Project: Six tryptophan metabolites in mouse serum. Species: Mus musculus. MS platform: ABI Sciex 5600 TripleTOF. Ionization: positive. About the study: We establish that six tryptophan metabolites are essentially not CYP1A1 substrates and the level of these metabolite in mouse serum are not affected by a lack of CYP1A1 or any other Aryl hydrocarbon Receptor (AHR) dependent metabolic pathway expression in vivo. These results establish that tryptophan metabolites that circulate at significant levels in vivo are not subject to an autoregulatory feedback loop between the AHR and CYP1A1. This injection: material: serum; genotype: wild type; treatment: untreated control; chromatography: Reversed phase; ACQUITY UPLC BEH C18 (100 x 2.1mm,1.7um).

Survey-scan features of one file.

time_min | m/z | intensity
17.58 | 399.2529 | 7.5e2
17.58 | 533.3259 | 4.7e2
17.58 | 261.1312 | 3.4e2
17.62 | 611.3967 | 5.5e2
17.62 | 369.2853 | 4.9e2
17.62 | 493.3494 | 4.7e2
17.62 | 445.2409 | 4.6e2
17.62 | 415.2344 | 2.7e2
17.62 | 139.9876 | 2.6e2
17.66 | 552.4016 | 1.5e3
17.66 | 667.2846 | 1.4e3
17.66 | 585.2824 | 1.2e3
17.66 | 677.2233 | 1.1e3
17.66 | 599.4378 | 9.8e2
17.66 | 542.3914 | 7.9e2
17.66 | 385.3470 | 7.4e2
17.66 | 355.2812 | 6.3e2
17.66 | 646.3047 | 6.1e2
17.66 | 195.1007 | 5.5e2
17.66 | 485.2375 | 5.0e2
17.66 | 335.2190 | 4.8e2
17.66 | 498.3653 | 4.1e2
17.66 | 424.2914 | 3.7e2
17.70 | 381.2999 | 1.7e3
17.70 | 623.3112 | 1.3e3
17.70 | 321.3149 | 1.2e3
17.70 | 659.2509 | 1.2e3
17.70 | 330.1293 | 1.2e3
17.70 | 361.3268 | 1.2e3
17.70 | 337.2744 | 1.1e3
17.70 | 403.2817 | 1.1e3
17.70 | 293.1977 | 8.7e2
17.70 | 476.3004 | 7.4e2
17.70 | 533.3329 | 6.2e2
17.70 | 162.0762 | 5.9e2
17.70 | 322.3194 | 5.2e2
17.70 | 539.3432 | 4.3e2
17.70 | 405.2921 | 3.8e2
17.70 | 145.9542 | 3.8e2
17.70 | 285.2765 | 3.2e2
